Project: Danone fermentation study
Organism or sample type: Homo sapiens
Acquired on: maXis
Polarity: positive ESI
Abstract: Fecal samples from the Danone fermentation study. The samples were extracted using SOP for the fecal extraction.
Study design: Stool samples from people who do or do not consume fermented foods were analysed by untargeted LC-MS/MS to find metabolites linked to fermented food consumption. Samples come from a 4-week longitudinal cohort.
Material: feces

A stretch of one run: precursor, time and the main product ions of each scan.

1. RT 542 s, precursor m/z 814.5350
MZ = 87.0422 height = 16
MZ = 101.0954 height = 3
MZ = 117.0896 height = 5
MZ = 175.1351 height = 3
MZ = 337.1019 height = 3
MZ = 496.3299 height = 3
MZ = 792.0348 height = 5
MZ = 812.0576 height = 29
MZ = 812.5598 height = 30
MZ = 814.5362 height = 100

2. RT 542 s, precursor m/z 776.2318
MZ = 223.0612 height = 51
MZ = 225.0435 height = 53
MZ = 285.0091 height = 44
MZ = 299.0602 height = 72
MZ = 355.0663 height = 85
MZ = 359.0269 height = 37
MZ = 371.1003 height = 100
MZ = 372.1020 height = 36
MZ = 445.1216 height = 46
MZ = 447.1157 height = 33

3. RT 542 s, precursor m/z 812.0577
MZ = 87.0425 height = 68
MZ = 117.0904 height = 20
MZ = 175.1306 height = 23
MZ = 337.0960 height = 17
MZ = 791.5317 height = 23
MZ = 792.0315 height = 18
MZ = 792.5359 height = 19
MZ = 809.5836 height = 17
MZ = 810.0819 height = 19
MZ = 812.0590 height = 100

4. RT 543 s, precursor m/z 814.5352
MZ = 87.0424 height = 14
MZ = 99.0786 height = 3
MZ = 117.0898 height = 3
MZ = 203.1265 height = 3
MZ = 233.1753 height = 3
MZ = 791.5321 height = 6
MZ = 810.5781 height = 3
MZ = 812.0566 height = 37
MZ = 812.5614 height = 36
MZ = 814.5349 height = 100

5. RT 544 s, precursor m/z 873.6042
MZ = 117.0894 height = 4
MZ = 175.1331 height = 7
MZ = 273.1853 height = 4
MZ = 533.2569 height = 5
MZ = 870.1132 height = 4
MZ = 870.5867 height = 4
MZ = 871.1282 height = 15
MZ = 871.5840 height = 6
MZ = 871.6322 height = 18
MZ = 873.6044 height = 100

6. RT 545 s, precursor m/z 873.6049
MZ = 117.0898 height = 5
MZ = 175.1328 height = 3
MZ = 215.1473 height = 3
MZ = 233.1718 height = 4
MZ = 302.2080 height = 3
MZ = 870.1116 height = 5
MZ = 870.5995 height = 3
MZ = 871.1266 height = 21
MZ = 871.6251 height = 24
MZ = 873.6046 height = 100

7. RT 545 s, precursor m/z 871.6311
MZ = 81.0297 height = 17
MZ = 117.0915 height = 32
MZ = 175.1313 height = 28
MZ = 233.1754 height = 20
MZ = 447.2852 height = 19
MZ = 505.3495 height = 21
MZ = 795.5308 height = 18
MZ = 868.6670 height = 21
MZ = 869.1643 height = 19
MZ = 871.6276 height = 100

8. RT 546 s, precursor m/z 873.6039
MZ = 99.0789 height = 3
MZ = 101.0943 height = 2
MZ = 117.0906 height = 4
MZ = 175.1312 height = 4
MZ = 302.2043 height = 2
MZ = 621.4227 height = 3
MZ = 870.1008 height = 3
MZ = 871.1284 height = 18
MZ = 871.6280 height = 22
MZ = 873.6042 height = 100

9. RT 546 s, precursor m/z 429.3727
MZ = 81.0715 height = 5
MZ = 137.0978 height = 5
MZ = 149.0971 height = 10
MZ = 163.1101 height = 11
MZ = 165.0911 height = 35
MZ = 177.0909 height = 7
MZ = 191.1102 height = 6
MZ = 411.3576 height = 5
MZ = 427.3064 height = 33
MZ = 429.3738 height = 100

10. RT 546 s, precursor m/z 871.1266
MZ = 117.0882 height = 33
MZ = 175.1358 height = 28
MZ = 313.1985 height = 14
MZ = 447.2933 height = 10
MZ = 593.2834 height = 14
MZ = 679.4536 height = 12
MZ = 738.5155 height = 14
MZ = 853.5777 height = 12
MZ = 863.6252 height = 12
MZ = 871.1246 height = 100

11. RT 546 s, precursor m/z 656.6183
MZ = 252.2709 height = 15
MZ = 264.2696 height = 31
MZ = 282.2437 height = 17
MZ = 282.2804 height = 36
MZ = 620.6023 height = 24
MZ = 638.6091 height = 44
MZ = 639.6127 height = 59
MZ = 653.7774 height = 29
MZ = 654.1058 height = 18
MZ = 656.6221 height = 100

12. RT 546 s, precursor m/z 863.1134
MZ = 101.0945 height = 18
MZ = 117.0895 height = 100
MZ = 175.1332 height = 64
MZ = 233.1732 height = 47
MZ = 244.1684 height = 52
MZ = 273.1855 height = 38
MZ = 291.2159 height = 24
MZ = 331.2279 height = 24
MZ = 563.3729 height = 21
MZ = 621.4260 height = 19

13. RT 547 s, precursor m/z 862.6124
MZ = 117.0906 height = 100
MZ = 157.1200 height = 30
MZ = 175.1315 height = 69
MZ = 186.1215 height = 31
MZ = 215.1481 height = 48
MZ = 233.1755 height = 53
MZ = 244.1676 height = 36
MZ = 273.1812 height = 30
MZ = 331.2274 height = 37
MZ = 737.5057 height = 39

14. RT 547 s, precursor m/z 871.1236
MZ = 117.0892 height = 29
MZ = 175.1307 height = 14
MZ = 447.2939 height = 15
MZ = 505.3364 height = 16
MZ = 563.3734 height = 20
MZ = 593.2717 height = 22
MZ = 621.4200 height = 20
MZ = 679.4524 height = 22
MZ = 795.5339 height = 15
MZ = 871.1265 height = 100

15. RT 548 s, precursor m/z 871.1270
MZ = 99.0773 height = 10
MZ = 117.0887 height = 16
MZ = 175.1317 height = 19
MZ = 186.1202 height = 10
MZ = 233.1739 height = 10
MZ = 273.1892 height = 9
MZ = 505.3341 height = 10
MZ = 737.5006 height = 11
MZ = 869.1614 height = 11
MZ = 871.1255 height = 100

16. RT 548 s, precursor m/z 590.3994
MZ = 81.0293 height = 4
MZ = 117.0888 height = 4
MZ = 175.1315 height = 4
MZ = 215.1495 height = 2
MZ = 267.1772 height = 2
MZ = 273.1821 height = 3
MZ = 310.3100 height = 5
MZ = 587.5474 height = 100
MZ = 588.5496 height = 41
MZ = 590.3987 height = 38

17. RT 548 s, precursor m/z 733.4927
MZ = 99.0794 height = 15
MZ = 157.1223 height = 16
MZ = 175.1321 height = 15
MZ = 233.1740 height = 11
MZ = 337.0988 height = 8
MZ = 414.2985 height = 7
MZ = 710.9901 height = 7
MZ = 731.0085 height = 25
MZ = 731.5123 height = 29
MZ = 733.4915 height = 100

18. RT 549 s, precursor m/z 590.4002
MZ = 175.1324 height = 3
MZ = 215.1441 height = 3
MZ = 267.1844 height = 3
MZ = 310.3085 height = 3
MZ = 389.2499 height = 2
MZ = 505.3342 height = 2
MZ = 587.5489 height = 100
MZ = 588.3839 height = 3
MZ = 588.5531 height = 43
MZ = 590.3979 height = 42

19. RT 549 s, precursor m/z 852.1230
MZ = 87.0424 height = 18
MZ = 101.0947 height = 21
MZ = 117.0891 height = 100
MZ = 175.1307 height = 66
MZ = 204.1545 height = 21
MZ = 233.1736 height = 63
MZ = 262.1940 height = 19
MZ = 291.2180 height = 40
MZ = 407.3005 height = 19
MZ = 808.0038 height = 23

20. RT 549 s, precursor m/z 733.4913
MZ = 99.0795 height = 13
MZ = 117.0894 height = 25
MZ = 157.1184 height = 20
MZ = 215.1492 height = 9
MZ = 215.1660 height = 8
MZ = 235.1578 height = 10
MZ = 730.4906 height = 10
MZ = 731.0129 height = 30
MZ = 731.5190 height = 20
MZ = 733.4887 height = 100

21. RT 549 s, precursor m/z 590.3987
MZ = 81.0288 height = 4
MZ = 117.0898 height = 4
MZ = 186.1199 height = 5
MZ = 247.8315 height = 4
MZ = 267.1763 height = 4
MZ = 563.3789 height = 4
MZ = 587.5480 height = 100
MZ = 588.3802 height = 3
MZ = 588.5541 height = 43
MZ = 590.3996 height = 84

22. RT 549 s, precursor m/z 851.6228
MZ = 87.0428 height = 36
MZ = 99.0760 height = 32
MZ = 101.0947 height = 40
MZ = 115.0741 height = 37
MZ = 117.0886 height = 89
MZ = 175.1329 height = 100
MZ = 204.1533 height = 48
MZ = 233.1751 height = 82
MZ = 262.1968 height = 29
MZ = 291.2187 height = 31

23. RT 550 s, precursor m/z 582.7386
MZ = 81.0293 height = 100
MZ = 117.0892 height = 81
MZ = 175.1340 height = 50
MZ = 186.1253 height = 54
MZ = 244.1651 height = 47
MZ = 247.8329 height = 87
MZ = 331.2265 height = 53
MZ = 438.2839 height = 60
MZ = 447.2970 height = 57
MZ = 503.3189 height = 52

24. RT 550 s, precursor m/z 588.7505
MZ = 186.1265 height = 50
MZ = 215.1492 height = 25
MZ = 244.1662 height = 60
MZ = 267.1806 height = 100
MZ = 271.1615 height = 37
MZ = 273.1870 height = 54
MZ = 286.8582 height = 27
MZ = 409.7454 height = 26
MZ = 447.2874 height = 27
MZ = 563.3601 height = 23

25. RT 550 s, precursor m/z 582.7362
MZ = 81.0294 height = 76
MZ = 117.0883 height = 66
MZ = 157.1052 height = 65
MZ = 175.1306 height = 82
MZ = 215.1430 height = 100
MZ = 247.8280 height = 70
MZ = 389.2515 height = 56
MZ = 447.2918 height = 70
MZ = 505.3258 height = 52
MZ = 563.3745 height = 52

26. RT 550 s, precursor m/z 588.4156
MZ = 81.0302 height = 100
MZ = 87.0426 height = 59
MZ = 99.0802 height = 77
MZ = 186.1241 height = 86
MZ = 228.8174 height = 46
MZ = 247.8358 height = 46
MZ = 302.2157 height = 45
MZ = 310.3112 height = 73
MZ = 563.3749 height = 47
MZ = 585.9260 height = 45

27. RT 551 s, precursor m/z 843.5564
MZ = 87.0417 height = 20
MZ = 337.1046 height = 5
MZ = 820.5524 height = 8
MZ = 839.5964 height = 5
MZ = 840.9033 height = 6
MZ = 841.0796 height = 38
MZ = 841.5150 height = 5
MZ = 841.5779 height = 41
MZ = 841.9207 height = 9
MZ = 843.5587 height = 100

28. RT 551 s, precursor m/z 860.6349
MZ = 101.0941 height = 48
MZ = 117.0899 height = 100
MZ = 175.1326 height = 72
MZ = 215.1448 height = 66
MZ = 233.1745 height = 55
MZ = 244.1660 height = 64
MZ = 273.1848 height = 58
MZ = 505.3328 height = 57
MZ = 563.3772 height = 49
MZ = 858.5765 height = 51

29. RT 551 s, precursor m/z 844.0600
MZ = 87.0424 height = 14
MZ = 820.5525 height = 8
MZ = 840.9006 height = 10
MZ = 841.0760 height = 31
MZ = 841.2297 height = 7
MZ = 841.5835 height = 36
MZ = 841.9010 height = 5
MZ = 842.0817 height = 13
MZ = 842.2486 height = 6
MZ = 844.0617 height = 100

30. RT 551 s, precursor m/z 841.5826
MZ = 87.0427 height = 100
MZ = 117.0890 height = 19
MZ = 525.3544 height = 30
MZ = 792.0381 height = 14
MZ = 820.5466 height = 56
MZ = 821.0534 height = 30
MZ = 838.5810 height = 19
MZ = 839.1142 height = 17
MZ = 839.2511 height = 13
MZ = 841.5793 height = 88

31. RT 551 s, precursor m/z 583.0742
MZ = 115.0763 height = 37
MZ = 117.0911 height = 100
MZ = 228.8108 height = 48
MZ = 244.1662 height = 41
MZ = 247.8290 height = 53
MZ = 282.2790 height = 43
MZ = 302.2068 height = 47
MZ = 447.2888 height = 59
MZ = 467.3082 height = 37
MZ = 505.3336 height = 49

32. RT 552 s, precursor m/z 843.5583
MZ = 87.0420 height = 11
MZ = 101.0952 height = 3
MZ = 229.1412 height = 3
MZ = 820.5537 height = 10
MZ = 821.0558 height = 5
MZ = 841.0791 height = 34
MZ = 841.2356 height = 6
MZ = 841.5825 height = 37
MZ = 841.9183 height = 3
MZ = 843.5573 height = 100

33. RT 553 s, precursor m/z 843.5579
MZ = 87.0424 height = 14
MZ = 175.1307 height = 3
MZ = 258.1649 height = 4
MZ = 820.5497 height = 8
MZ = 821.0510 height = 4
MZ = 841.0763 height = 34
MZ = 841.2407 height = 6
MZ = 841.5797 height = 38
MZ = 841.9122 height = 4
MZ = 843.5585 height = 100

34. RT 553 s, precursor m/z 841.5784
MZ = 81.0307 height = 10
MZ = 87.0425 height = 52
MZ = 203.1281 height = 12
MZ = 820.5438 height = 19
MZ = 821.0545 height = 31
MZ = 821.5573 height = 16
MZ = 838.5981 height = 15
MZ = 839.0996 height = 19
MZ = 839.5930 height = 23
MZ = 841.5797 height = 100

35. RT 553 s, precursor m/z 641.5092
MZ = 145.0609 height = 28
MZ = 237.2212 height = 100
MZ = 266.2488 height = 32
MZ = 294.2419 height = 94
MZ = 312.2507 height = 38
MZ = 325.2037 height = 36
MZ = 381.2822 height = 27
MZ = 399.2883 height = 58
MZ = 623.5034 height = 38
MZ = 641.5106 height = 96

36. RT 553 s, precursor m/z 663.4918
MZ = 128.0334 height = 5
MZ = 421.2684 height = 13
MZ = 422.2725 height = 5
MZ = 439.2003 height = 6
MZ = 495.2601 height = 4
MZ = 576.4507 height = 12
MZ = 645.1899 height = 4
MZ = 661.4531 height = 6
MZ = 661.9429 height = 7
MZ = 663.4921 height = 100

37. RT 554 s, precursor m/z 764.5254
MZ = 101.0690 height = 10
MZ = 215.1465 height = 5
MZ = 467.3037 height = 6
MZ = 679.4637 height = 6
MZ = 737.4957 height = 7
MZ = 761.8430 height = 6
MZ = 762.5378 height = 21
MZ = 762.8755 height = 18
MZ = 763.0200 height = 6
MZ = 764.5262 height = 100

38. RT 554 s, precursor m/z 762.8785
MZ = 115.0748 height = 46
MZ = 117.0887 height = 69
MZ = 389.2590 height = 58
MZ = 438.2902 height = 66
MZ = 447.2956 height = 53
MZ = 467.3124 height = 52
MZ = 496.8322 height = 54
MZ = 563.3738 height = 47
MZ = 621.4221 height = 65
MZ = 762.8744 height = 100

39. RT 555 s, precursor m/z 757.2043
MZ = 87.0417 height = 57
MZ = 99.0785 height = 59
MZ = 117.0884 height = 100
MZ = 157.1209 height = 67
MZ = 438.2903 height = 71
MZ = 447.2956 height = 63
MZ = 467.3084 height = 64
MZ = 505.3367 height = 99
MZ = 563.3766 height = 74
MZ = 679.4611 height = 65

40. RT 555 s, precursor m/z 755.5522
MZ = 99.0802 height = 94
MZ = 117.0912 height = 92
MZ = 175.1300 height = 100
MZ = 233.1729 height = 62
MZ = 380.2460 height = 75
MZ = 447.2894 height = 80
MZ = 467.3109 height = 60
MZ = 496.3311 height = 95
MZ = 505.3367 height = 80
MZ = 525.3427 height = 75

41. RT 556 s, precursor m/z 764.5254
MZ = 99.0794 height = 13
MZ = 157.1237 height = 9
MZ = 235.1600 height = 5
MZ = 505.3318 height = 8
MZ = 525.3531 height = 6
MZ = 621.4253 height = 6
MZ = 762.5205 height = 30
MZ = 762.8716 height = 19
MZ = 763.0120 height = 27
MZ = 764.5269 height = 100

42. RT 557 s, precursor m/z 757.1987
MZ = 81.0311 height = 53
MZ = 87.0426 height = 52
MZ = 115.0743 height = 63
MZ = 117.0896 height = 100
MZ = 157.1222 height = 43
MZ = 389.2545 height = 51
MZ = 447.2921 height = 67
MZ = 467.3080 height = 58
MZ = 563.3715 height = 56
MZ = 679.4540 height = 55

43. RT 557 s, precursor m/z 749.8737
MZ = 87.0397 height = 37
MZ = 108.0849 height = 60
MZ = 115.0731 height = 75
MZ = 117.0890 height = 88
MZ = 157.1209 height = 88
MZ = 175.1314 height = 100
MZ = 195.1457 height = 37
MZ = 233.1784 height = 64
MZ = 262.1971 height = 37
MZ = 563.3773 height = 38

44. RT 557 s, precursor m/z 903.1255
MZ = 117.0898 height = 3
MZ = 505.3349 height = 2
MZ = 732.6422 height = 3
MZ = 853.5848 height = 3
MZ = 899.6546 height = 3
MZ = 900.1506 height = 15
MZ = 900.2213 height = 2
MZ = 900.6529 height = 20
MZ = 901.1478 height = 9
MZ = 903.1267 height = 100

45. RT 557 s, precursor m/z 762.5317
MZ = 99.0778 height = 54
MZ = 101.0686 height = 68
MZ = 117.0904 height = 100
MZ = 157.1215 height = 80
MZ = 175.1316 height = 59
MZ = 206.1397 height = 50
MZ = 496.3260 height = 50
MZ = 525.3558 height = 51
MZ = 737.5015 height = 61
MZ = 760.0338 height = 69

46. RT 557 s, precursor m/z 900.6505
MZ = 87.0415 height = 19
MZ = 117.0890 height = 60
MZ = 175.1297 height = 19
MZ = 447.2950 height = 19
MZ = 623.2496 height = 22
MZ = 679.4541 height = 19
MZ = 734.5289 height = 22
MZ = 737.4971 height = 22
MZ = 897.6531 height = 34
MZ = 900.6522 height = 100

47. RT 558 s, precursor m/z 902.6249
MZ = 101.0949 height = 2
MZ = 117.0883 height = 5
MZ = 175.1309 height = 3
MZ = 505.3383 height = 3
MZ = 563.3710 height = 2
MZ = 899.1443 height = 3
MZ = 899.6271 height = 3
MZ = 900.1472 height = 20
MZ = 900.6470 height = 24
MZ = 902.6243 height = 100

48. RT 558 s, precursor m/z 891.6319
MZ = 99.0786 height = 26
MZ = 115.0726 height = 27
MZ = 117.0899 height = 100
MZ = 175.1319 height = 60
MZ = 233.1754 height = 44
MZ = 244.1662 height = 40
MZ = 273.1866 height = 33
MZ = 302.2073 height = 44
MZ = 447.2975 height = 27
MZ = 621.4180 height = 34

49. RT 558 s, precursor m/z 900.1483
MZ = 117.0900 height = 15
MZ = 175.1321 height = 25
MZ = 447.2897 height = 13
MZ = 505.3368 height = 14
MZ = 563.3777 height = 9
MZ = 621.4067 height = 12
MZ = 737.5103 height = 13
MZ = 854.5839 height = 10
MZ = 897.6711 height = 19
MZ = 900.1443 height = 100

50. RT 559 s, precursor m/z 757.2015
MZ = 87.0427 height = 68
MZ = 99.0785 height = 76
MZ = 117.0891 height = 100
MZ = 157.1199 height = 62
MZ = 175.1324 height = 95
MZ = 389.2509 height = 61
MZ = 447.2939 height = 59
MZ = 505.3376 height = 60
MZ = 525.3507 height = 71
MZ = 679.4520 height = 62

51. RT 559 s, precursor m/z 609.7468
MZ = 99.0779 height = 4
MZ = 117.0902 height = 15
MZ = 186.1278 height = 3
MZ = 215.1426 height = 3
MZ = 228.8152 height = 3
MZ = 233.1831 height = 3
MZ = 267.1783 height = 3
MZ = 606.4156 height = 4
MZ = 607.7598 height = 3
MZ = 609.7466 height = 100

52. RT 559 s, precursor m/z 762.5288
MZ = 101.0719 height = 18
MZ = 117.0888 height = 23
MZ = 175.1320 height = 28
MZ = 233.1701 height = 20
MZ = 389.2481 height = 21
MZ = 438.2831 height = 23
MZ = 496.3330 height = 25
MZ = 679.4614 height = 22
MZ = 760.5352 height = 25
MZ = 762.5262 height = 100

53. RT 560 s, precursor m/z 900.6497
MZ = 117.0910 height = 16
MZ = 175.1324 height = 17
MZ = 447.2912 height = 18
MZ = 563.3746 height = 16
MZ = 679.4614 height = 19
MZ = 737.4958 height = 17
MZ = 795.5412 height = 14
MZ = 897.6838 height = 12
MZ = 899.1489 height = 14
MZ = 900.6447 height = 100

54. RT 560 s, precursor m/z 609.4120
MZ = 81.0308 height = 6
MZ = 117.0889 height = 11
MZ = 186.1229 height = 8
MZ = 215.1441 height = 11
MZ = 247.8331 height = 6
MZ = 273.1868 height = 6
MZ = 467.3116 height = 5
MZ = 505.3364 height = 6
MZ = 563.3786 height = 8
MZ = 609.4139 height = 100

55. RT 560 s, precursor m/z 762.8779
MZ = 99.0782 height = 52
MZ = 101.0695 height = 59
MZ = 117.0888 height = 76
MZ = 175.1331 height = 53
MZ = 186.1230 height = 54
MZ = 325.2176 height = 46
MZ = 621.4209 height = 44
MZ = 679.4577 height = 63
MZ = 737.5027 height = 49
MZ = 762.8737 height = 100

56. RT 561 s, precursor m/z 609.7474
MZ = 117.0909 height = 3
MZ = 175.1318 height = 3
MZ = 186.1247 height = 5
MZ = 215.1429 height = 3
MZ = 247.8289 height = 3
MZ = 267.1740 height = 3
MZ = 380.2442 height = 3
MZ = 389.2485 height = 3
MZ = 554.3708 height = 3
MZ = 609.7482 height = 100

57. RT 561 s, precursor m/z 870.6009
MZ = 87.0432 height = 25
MZ = 533.2524 height = 63
MZ = 534.2585 height = 28
MZ = 592.2673 height = 38
MZ = 593.2746 height = 100
MZ = 594.2805 height = 40
MZ = 692.6562 height = 15
MZ = 710.6679 height = 24
MZ = 850.0825 height = 15
MZ = 870.6058 height = 41

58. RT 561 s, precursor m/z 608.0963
MZ = 117.0891 height = 100
MZ = 175.1309 height = 68
MZ = 186.1201 height = 43
MZ = 267.1760 height = 68
MZ = 344.9069 height = 47
MZ = 389.2568 height = 43
MZ = 447.2909 height = 76
MZ = 505.3314 height = 42
MZ = 605.3781 height = 44
MZ = 606.4171 height = 44

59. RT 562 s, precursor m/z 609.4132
MZ = 117.0920 height = 6
MZ = 186.1236 height = 8
MZ = 215.1446 height = 5
MZ = 267.1778 height = 5
MZ = 273.1832 height = 4
MZ = 325.2180 height = 4
MZ = 380.2456 height = 4
MZ = 389.2566 height = 9
MZ = 409.2644 height = 4
MZ = 609.4112 height = 100

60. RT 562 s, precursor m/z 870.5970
MZ = 87.0427 height = 36
MZ = 459.2147 height = 14
MZ = 461.2295 height = 14
MZ = 533.2534 height = 59
MZ = 534.2574 height = 19
MZ = 592.2678 height = 27
MZ = 593.2726 height = 100
MZ = 594.2745 height = 35
MZ = 850.0826 height = 16
MZ = 870.6021 height = 38

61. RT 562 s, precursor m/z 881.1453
MZ = 99.0782 height = 44
MZ = 101.0939 height = 30
MZ = 108.0850 height = 24
MZ = 115.0747 height = 36
MZ = 117.0888 height = 100
MZ = 175.1332 height = 66
MZ = 204.1515 height = 29
MZ = 233.1744 height = 59
MZ = 262.1975 height = 29
MZ = 291.2132 height = 32

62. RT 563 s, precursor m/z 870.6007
MZ = 87.0424 height = 36
MZ = 460.2226 height = 16
MZ = 533.2530 height = 67
MZ = 534.2570 height = 18
MZ = 592.2676 height = 27
MZ = 593.2759 height = 100
MZ = 594.2773 height = 25
MZ = 710.6644 height = 15
MZ = 850.0705 height = 19
MZ = 870.6053 height = 47

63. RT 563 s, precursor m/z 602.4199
MZ = 81.0293 height = 63
MZ = 115.0740 height = 37
MZ = 117.0902 height = 100
MZ = 228.8177 height = 50
MZ = 247.8298 height = 70
MZ = 273.1892 height = 41
MZ = 409.2613 height = 37
MZ = 438.2889 height = 44
MZ = 496.3332 height = 46
MZ = 505.3330 height = 43

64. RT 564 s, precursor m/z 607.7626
MZ = 117.0899 height = 74
MZ = 186.1190 height = 56
MZ = 215.1429 height = 57
MZ = 228.8194 height = 67
MZ = 247.8283 height = 75
MZ = 302.2086 height = 53
MZ = 313.1966 height = 56
MZ = 447.2916 height = 67
MZ = 505.3344 height = 100
MZ = 605.4298 height = 56

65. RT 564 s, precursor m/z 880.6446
MZ = 99.0784 height = 32
MZ = 101.0943 height = 47
MZ = 117.0893 height = 100
MZ = 157.1220 height = 37
MZ = 175.1322 height = 64
MZ = 195.1471 height = 28
MZ = 233.1730 height = 99
MZ = 291.2145 height = 46
MZ = 877.6733 height = 56
MZ = 878.6812 height = 55

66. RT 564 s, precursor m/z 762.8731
MZ = 101.0694 height = 31
MZ = 117.0901 height = 38
MZ = 175.1293 height = 29
MZ = 244.1619 height = 29
MZ = 621.4232 height = 28
MZ = 679.4495 height = 36
MZ = 737.5062 height = 65
MZ = 756.8607 height = 27
MZ = 761.2281 height = 36
MZ = 762.8802 height = 100

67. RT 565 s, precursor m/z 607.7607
MZ = 81.0296 height = 70
MZ = 117.0894 height = 77
MZ = 186.1226 height = 100
MZ = 215.1436 height = 94
MZ = 247.8342 height = 91
MZ = 331.2143 height = 72
MZ = 380.2444 height = 64
MZ = 496.3317 height = 91
MZ = 505.3348 height = 67
MZ = 605.3932 height = 64

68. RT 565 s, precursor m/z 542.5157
MZ = 225.0193 height = 13
MZ = 252.2633 height = 22
MZ = 270.2784 height = 35
MZ = 271.2863 height = 17
MZ = 283.2784 height = 15
MZ = 283.3051 height = 15
MZ = 284.2852 height = 12
MZ = 524.5051 height = 100
MZ = 525.5114 height = 50
MZ = 539.5410 height = 18

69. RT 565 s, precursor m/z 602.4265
MZ = 115.0732 height = 54
MZ = 117.0907 height = 87
MZ = 186.1227 height = 98
MZ = 248.1654 height = 66
MZ = 302.2126 height = 61
MZ = 365.1336 height = 52
MZ = 409.2737 height = 78
MZ = 438.2872 height = 74
MZ = 447.2967 height = 100
MZ = 505.3267 height = 56

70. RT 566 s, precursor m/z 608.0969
MZ = 99.0801 height = 58
MZ = 117.0902 height = 100
MZ = 233.1739 height = 73
MZ = 247.8272 height = 73
MZ = 313.1945 height = 56
MZ = 325.2170 height = 63
MZ = 380.2429 height = 56
MZ = 447.2962 height = 65
MZ = 505.3334 height = 86
MZ = 605.4065 height = 62

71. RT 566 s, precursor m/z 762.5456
MZ = 99.0786 height = 40
MZ = 101.0704 height = 32
MZ = 101.0940 height = 26
MZ = 117.0908 height = 27
MZ = 175.1348 height = 31
MZ = 467.3097 height = 46
MZ = 505.3340 height = 28
MZ = 679.4645 height = 56
MZ = 737.4997 height = 52
MZ = 762.5421 height = 100

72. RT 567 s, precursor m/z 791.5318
MZ = 87.0443 height = 9
MZ = 157.1210 height = 14
MZ = 206.1391 height = 14
MZ = 264.1805 height = 10
MZ = 734.6276 height = 12
MZ = 769.0353 height = 12
MZ = 769.5405 height = 10
MZ = 789.0608 height = 27
MZ = 789.5517 height = 41
MZ = 791.5349 height = 100

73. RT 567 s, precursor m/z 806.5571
MZ = 87.0409 height = 6
MZ = 99.0819 height = 6
MZ = 101.0964 height = 6
MZ = 117.0921 height = 8
MZ = 175.1289 height = 10
MZ = 233.1759 height = 8
MZ = 802.8794 height = 7
MZ = 804.0723 height = 7
MZ = 804.5938 height = 11
MZ = 806.5552 height = 100

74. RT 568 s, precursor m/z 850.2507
MZ = 225.0413 height = 28
MZ = 285.0068 height = 38
MZ = 299.0611 height = 36
MZ = 355.0684 height = 91
MZ = 356.0730 height = 34
MZ = 359.0251 height = 25
MZ = 371.0999 height = 100
MZ = 372.1002 height = 37
MZ = 429.0903 height = 24
MZ = 445.1196 height = 47

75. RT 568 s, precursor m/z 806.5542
MZ = 87.0400 height = 8
MZ = 115.0736 height = 7
MZ = 117.0895 height = 8
MZ = 157.1217 height = 17
MZ = 175.1322 height = 11
MZ = 233.1733 height = 8
MZ = 253.8464 height = 8
MZ = 804.0775 height = 24
MZ = 804.5807 height = 20
MZ = 806.5594 height = 100

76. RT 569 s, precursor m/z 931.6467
MZ = 175.1369 height = 3
MZ = 185.1162 height = 3
MZ = 186.1226 height = 3
MZ = 447.2856 height = 4
MZ = 563.3785 height = 4
MZ = 679.4569 height = 3
MZ = 928.6553 height = 5
MZ = 929.1744 height = 11
MZ = 929.6678 height = 19
MZ = 931.6467 height = 100

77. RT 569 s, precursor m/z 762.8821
MZ = 87.0430 height = 29
MZ = 99.0776 height = 33
MZ = 117.0888 height = 48
MZ = 389.2534 height = 38
MZ = 447.2961 height = 32
MZ = 496.3291 height = 30
MZ = 621.4164 height = 35
MZ = 679.4615 height = 56
MZ = 737.5021 height = 38
MZ = 762.8767 height = 100

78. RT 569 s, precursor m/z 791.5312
MZ = 99.0789 height = 16
MZ = 157.1228 height = 17
MZ = 175.1309 height = 15
MZ = 206.1421 height = 10
MZ = 235.1637 height = 13
MZ = 768.5254 height = 12
MZ = 788.5223 height = 11
MZ = 789.0532 height = 46
MZ = 789.5623 height = 37
MZ = 791.5359 height = 100

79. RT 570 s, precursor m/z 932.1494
MZ = 117.0892 height = 5
MZ = 563.3726 height = 4
MZ = 621.4229 height = 4
MZ = 928.1707 height = 4
MZ = 928.6618 height = 4
MZ = 929.1688 height = 15
MZ = 929.6660 height = 20
MZ = 930.1719 height = 13
MZ = 930.6427 height = 16
MZ = 932.1483 height = 100

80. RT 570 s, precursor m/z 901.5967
MZ = 81.0297 height = 5
MZ = 87.0424 height = 17
MZ = 117.0909 height = 6
MZ = 203.1266 height = 4
MZ = 878.5971 height = 8
MZ = 879.1033 height = 9
MZ = 879.6028 height = 5
MZ = 899.1255 height = 27
MZ = 899.6212 height = 31
MZ = 901.5984 height = 100

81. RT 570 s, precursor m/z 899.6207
MZ = 87.0428 height = 64
MZ = 117.0897 height = 25
MZ = 175.1307 height = 14
MZ = 878.5940 height = 49
MZ = 879.0876 height = 27
MZ = 879.5950 height = 25
MZ = 896.6337 height = 18
MZ = 897.1599 height = 18
MZ = 897.6520 height = 16
MZ = 899.6231 height = 100

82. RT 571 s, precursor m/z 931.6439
MZ = 117.0909 height = 6
MZ = 186.1204 height = 2
MZ = 273.1893 height = 3
MZ = 921.1564 height = 2
MZ = 927.7132 height = 2
MZ = 928.1566 height = 3
MZ = 928.6641 height = 2
MZ = 929.1705 height = 25
MZ = 929.6674 height = 21
MZ = 931.6448 height = 100

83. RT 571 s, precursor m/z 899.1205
MZ = 81.0290 height = 24
MZ = 87.0420 height = 34
MZ = 203.1261 height = 16
MZ = 233.1757 height = 11
MZ = 841.5847 height = 19
MZ = 878.5947 height = 40
MZ = 879.1063 height = 38
MZ = 879.6028 height = 15
MZ = 897.1572 height = 16
MZ = 899.1254 height = 100

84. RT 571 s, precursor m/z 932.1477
MZ = 117.0899 height = 3
MZ = 679.4607 height = 2
MZ = 737.5034 height = 3
MZ = 795.5394 height = 2
MZ = 928.6647 height = 2
MZ = 929.1716 height = 17
MZ = 929.6710 height = 21
MZ = 930.1710 height = 11
MZ = 930.6454 height = 13
MZ = 932.1459 height = 100

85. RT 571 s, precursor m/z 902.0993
MZ = 87.0427 height = 16
MZ = 203.1245 height = 3
MZ = 878.5989 height = 12
MZ = 879.0955 height = 8
MZ = 879.6035 height = 6
MZ = 899.1225 height = 29
MZ = 899.2668 height = 3
MZ = 899.6218 height = 37
MZ = 900.1264 height = 18
MZ = 902.1011 height = 100

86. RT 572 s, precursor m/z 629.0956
MZ = 117.0896 height = 4
MZ = 186.1246 height = 5
MZ = 215.1516 height = 3
MZ = 244.1671 height = 4
MZ = 247.8307 height = 6
MZ = 380.2466 height = 4
MZ = 496.3295 height = 4
MZ = 505.3311 height = 4
MZ = 621.4243 height = 3
MZ = 629.0948 height = 100

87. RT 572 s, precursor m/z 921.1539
MZ = 117.0896 height = 100
MZ = 175.1317 height = 81
MZ = 215.1470 height = 61
MZ = 233.1745 height = 89
MZ = 244.1646 height = 55
MZ = 273.1892 height = 71
MZ = 677.9761 height = 85
MZ = 789.9868 height = 84
MZ = 917.1231 height = 81
MZ = 917.6248 height = 58

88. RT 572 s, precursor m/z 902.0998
MZ = 87.0426 height = 14
MZ = 117.0914 height = 3
MZ = 203.1279 height = 4
MZ = 878.5931 height = 11
MZ = 879.1001 height = 9
MZ = 879.5953 height = 5
MZ = 899.1169 height = 26
MZ = 899.6249 height = 26
MZ = 900.1235 height = 16
MZ = 902.1014 height = 100

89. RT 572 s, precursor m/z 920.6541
MZ = 115.0737 height = 46
MZ = 117.0895 height = 100
MZ = 175.1319 height = 89
MZ = 186.1227 height = 59
MZ = 233.1729 height = 47
MZ = 677.9735 height = 44
MZ = 789.9876 height = 59
MZ = 916.6183 height = 47
MZ = 917.1249 height = 67
MZ = 917.6288 height = 58

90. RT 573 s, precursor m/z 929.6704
MZ = 117.0891 height = 16
MZ = 233.1734 height = 16
MZ = 505.3351 height = 21
MZ = 563.3703 height = 17
MZ = 621.4118 height = 22
MZ = 679.4567 height = 21
MZ = 680.4673 height = 14
MZ = 737.5004 height = 20
MZ = 795.5399 height = 23
MZ = 929.6694 height = 100

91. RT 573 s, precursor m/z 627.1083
MZ = 117.0900 height = 100
MZ = 175.1332 height = 56
MZ = 186.1236 height = 43
MZ = 247.8289 height = 92
MZ = 267.1739 height = 78
MZ = 286.8566 height = 47
MZ = 325.2194 height = 52
MZ = 447.2885 height = 43
MZ = 621.4158 height = 58
MZ = 625.4955 height = 45

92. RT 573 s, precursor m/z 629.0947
MZ = 81.0287 height = 5
MZ = 117.0889 height = 4
MZ = 186.1228 height = 3
MZ = 215.1474 height = 3
MZ = 267.1740 height = 3
MZ = 305.8663 height = 4
MZ = 447.2933 height = 4
MZ = 505.3421 height = 3
MZ = 621.4272 height = 3
MZ = 629.0954 height = 100

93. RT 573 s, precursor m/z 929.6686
MZ = 117.0890 height = 15
MZ = 175.1330 height = 20
MZ = 447.2928 height = 20
MZ = 505.3314 height = 17
MZ = 563.3815 height = 23
MZ = 621.4178 height = 21
MZ = 679.4590 height = 27
MZ = 737.5067 height = 21
MZ = 927.1984 height = 15
MZ = 929.6732 height = 100

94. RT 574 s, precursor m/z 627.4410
MZ = 99.0782 height = 61
MZ = 117.0903 height = 80
MZ = 186.1222 height = 61
MZ = 215.1453 height = 67
MZ = 233.1718 height = 64
MZ = 305.8720 height = 69
MZ = 389.2533 height = 76
MZ = 447.2913 height = 54
MZ = 505.3324 height = 100
MZ = 621.4164 height = 72

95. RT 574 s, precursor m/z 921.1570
MZ = 117.0898 height = 100
MZ = 175.1308 height = 78
MZ = 233.1738 height = 74
MZ = 244.1662 height = 84
MZ = 273.1856 height = 74
MZ = 447.2956 height = 61
MZ = 505.3371 height = 52
MZ = 679.4639 height = 59
MZ = 789.9853 height = 59
MZ = 917.1227 height = 56

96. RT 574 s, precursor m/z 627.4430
MZ = 99.0774 height = 63
MZ = 117.0880 height = 100
MZ = 186.1229 height = 80
MZ = 215.1438 height = 61
MZ = 233.1733 height = 60
MZ = 244.1671 height = 53
MZ = 273.1844 height = 60
MZ = 389.2572 height = 50
MZ = 447.2946 height = 57
MZ = 505.3300 height = 56

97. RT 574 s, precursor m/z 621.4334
MZ = 87.0424 height = 41
MZ = 117.0894 height = 75
MZ = 244.1666 height = 44
MZ = 247.8287 height = 69
MZ = 273.1841 height = 55
MZ = 389.2458 height = 45
MZ = 447.2937 height = 69
MZ = 505.3306 height = 41
MZ = 619.3690 height = 100
MZ = 619.4366 height = 73

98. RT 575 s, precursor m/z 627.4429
MZ = 81.0294 height = 46
MZ = 117.0890 height = 81
MZ = 175.1328 height = 47
MZ = 186.1239 height = 75
MZ = 247.8315 height = 56
MZ = 267.1779 height = 100
MZ = 273.1848 height = 44
MZ = 305.8697 height = 46
MZ = 563.3787 height = 59
MZ = 621.4136 height = 50

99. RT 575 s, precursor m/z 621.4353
MZ = 99.0810 height = 52
MZ = 117.0895 height = 92
MZ = 175.1307 height = 51
MZ = 186.1259 height = 69
MZ = 244.1649 height = 74
MZ = 247.8308 height = 92
MZ = 438.2871 height = 57
MZ = 496.3340 height = 74
MZ = 619.3698 height = 100
MZ = 619.4453 height = 54

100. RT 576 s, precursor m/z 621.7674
MZ = 81.0290 height = 53
MZ = 99.0775 height = 49
MZ = 117.0896 height = 72
MZ = 244.1645 height = 51
MZ = 247.8307 height = 66
MZ = 267.1760 height = 55
MZ = 273.1885 height = 53
MZ = 409.2662 height = 53
MZ = 447.2923 height = 50
MZ = 619.3629 height = 100

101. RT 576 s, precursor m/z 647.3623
MZ = 305.8849 height = 2
MZ = 337.1038 height = 100
MZ = 338.1048 height = 9
MZ = 361.2329 height = 3
MZ = 645.5010 height = 3
MZ = 647.3680 height = 34

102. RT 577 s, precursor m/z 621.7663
MZ = 117.0904 height = 98
MZ = 175.1313 height = 65
MZ = 186.1233 height = 65
MZ = 215.1468 height = 60
MZ = 247.8287 height = 53
MZ = 273.1864 height = 55
MZ = 389.2518 height = 45
MZ = 505.3374 height = 47
MZ = 619.3666 height = 100
MZ = 619.4290 height = 45

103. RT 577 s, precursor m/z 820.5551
MZ = 117.0914 height = 14
MZ = 157.1258 height = 11
MZ = 764.1935 height = 16
MZ = 764.5326 height = 18
MZ = 764.8591 height = 27
MZ = 797.5535 height = 13
MZ = 798.0499 height = 10
MZ = 818.0762 height = 35
MZ = 818.5721 height = 43
MZ = 820.5554 height = 100

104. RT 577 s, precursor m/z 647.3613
MZ = 177.1208 height = 2
MZ = 337.1046 height = 100
MZ = 338.1074 height = 10
MZ = 447.3293 height = 3
MZ = 583.8879 height = 2
MZ = 628.7715 height = 2
MZ = 629.1069 height = 2
MZ = 644.4163 height = 2
MZ = 644.4979 height = 3
MZ = 647.3571 height = 12

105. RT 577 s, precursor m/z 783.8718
MZ = 87.0419 height = 45
MZ = 157.1172 height = 13
MZ = 365.1337 height = 16
MZ = 781.1668 height = 15
MZ = 781.2109 height = 17
MZ = 781.5381 height = 31
MZ = 781.8824 height = 53
MZ = 782.1934 height = 16
MZ = 782.2360 height = 21
MZ = 783.8668 height = 100

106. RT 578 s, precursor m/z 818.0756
MZ = 117.0891 height = 31
MZ = 337.1059 height = 40
MZ = 764.5250 height = 52
MZ = 764.8776 height = 43
MZ = 814.5374 height = 66
MZ = 815.0463 height = 55
MZ = 815.5513 height = 100
MZ = 816.0680 height = 53
MZ = 816.5649 height = 51
MZ = 818.0660 height = 48

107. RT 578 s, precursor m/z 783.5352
MZ = 81.0292 height = 9
MZ = 87.0430 height = 15
MZ = 229.1395 height = 8
MZ = 496.3628 height = 7
MZ = 698.9645 height = 8
MZ = 780.5265 height = 8
MZ = 781.2185 height = 9
MZ = 781.5316 height = 20
MZ = 781.8710 height = 17
MZ = 783.5326 height = 100

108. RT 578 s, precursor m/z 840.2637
MZ = 87.0418 height = 60
MZ = 99.0790 height = 56
MZ = 117.0904 height = 54
MZ = 467.3080 height = 44
MZ = 836.0747 height = 81
MZ = 836.5804 height = 62
MZ = 837.0896 height = 61
MZ = 838.2716 height = 41
MZ = 838.6147 height = 56
MZ = 840.2636 height = 100

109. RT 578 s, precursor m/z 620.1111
MZ = 99.0789 height = 78
MZ = 117.0912 height = 100
MZ = 175.1303 height = 65
MZ = 186.1235 height = 76
MZ = 233.1750 height = 59
MZ = 247.8283 height = 71
MZ = 389.2478 height = 55
MZ = 438.2885 height = 48
MZ = 447.2906 height = 76
MZ = 467.3118 height = 52

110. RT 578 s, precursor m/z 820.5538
MZ = 157.1211 height = 18
MZ = 337.1058 height = 11
MZ = 764.1868 height = 15
MZ = 764.5317 height = 18
MZ = 764.8612 height = 10
MZ = 765.1931 height = 8
MZ = 816.5676 height = 10
MZ = 818.0745 height = 23
MZ = 818.5773 height = 31
MZ = 820.5519 height = 100

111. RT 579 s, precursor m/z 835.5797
MZ = 87.0441 height = 24
MZ = 117.0911 height = 23
MZ = 175.1320 height = 15
MZ = 467.3083 height = 20
MZ = 496.3352 height = 13
MZ = 525.3506 height = 13
MZ = 612.9229 height = 13
MZ = 833.5879 height = 21
MZ = 833.6312 height = 23
MZ = 835.5787 height = 100

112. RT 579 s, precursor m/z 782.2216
MZ = 87.0432 height = 98
MZ = 200.1230 height = 55
MZ = 233.1741 height = 36
MZ = 337.0990 height = 45
MZ = 447.2923 height = 40
MZ = 778.5149 height = 47
MZ = 779.5089 height = 55
MZ = 779.5579 height = 39
MZ = 780.5288 height = 55
MZ = 782.2291 height = 100

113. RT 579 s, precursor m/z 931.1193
MZ = 87.0424 height = 12
MZ = 175.1311 height = 9
MZ = 505.3355 height = 9
MZ = 621.4121 height = 9
MZ = 679.4633 height = 11
MZ = 737.5008 height = 10
MZ = 928.1437 height = 34
MZ = 928.6460 height = 33
MZ = 929.1666 height = 100
MZ = 931.1214 height = 97

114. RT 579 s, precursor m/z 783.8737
MZ = 87.0423 height = 18
MZ = 99.0790 height = 14
MZ = 157.1197 height = 10
MZ = 175.1299 height = 10
MZ = 421.9565 height = 11
MZ = 781.2147 height = 26
MZ = 781.5433 height = 25
MZ = 781.8942 height = 29
MZ = 782.2196 height = 37
MZ = 783.8712 height = 100

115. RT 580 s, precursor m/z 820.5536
MZ = 99.0790 height = 8
MZ = 117.0906 height = 7
MZ = 157.1222 height = 18
MZ = 175.1321 height = 13
MZ = 764.5413 height = 12
MZ = 764.8644 height = 11
MZ = 797.5467 height = 7
MZ = 818.0756 height = 28
MZ = 818.5726 height = 22
MZ = 820.5507 height = 100

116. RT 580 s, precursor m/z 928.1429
MZ = 87.0427 height = 90
MZ = 117.0900 height = 46
MZ = 447.2883 height = 26
MZ = 679.4653 height = 45
MZ = 795.5463 height = 39
MZ = 878.5936 height = 28
MZ = 907.6221 height = 56
MZ = 908.1196 height = 38
MZ = 908.6214 height = 38
MZ = 928.1444 height = 100

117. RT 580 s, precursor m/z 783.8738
MZ = 81.0295 height = 17
MZ = 87.0421 height = 12
MZ = 117.0897 height = 24
MZ = 505.3244 height = 10
MZ = 679.4572 height = 12
MZ = 781.2063 height = 20
MZ = 781.5396 height = 22
MZ = 781.8760 height = 24
MZ = 782.2103 height = 23
MZ = 783.8741 height = 100

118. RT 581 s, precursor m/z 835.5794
MZ = 99.0796 height = 22
MZ = 117.0911 height = 25
MZ = 157.1212 height = 20
MZ = 305.8744 height = 16
MZ = 467.3080 height = 18
MZ = 525.3511 height = 16
MZ = 679.4603 height = 15
MZ = 833.1043 height = 19
MZ = 833.6062 height = 25
MZ = 835.5782 height = 100
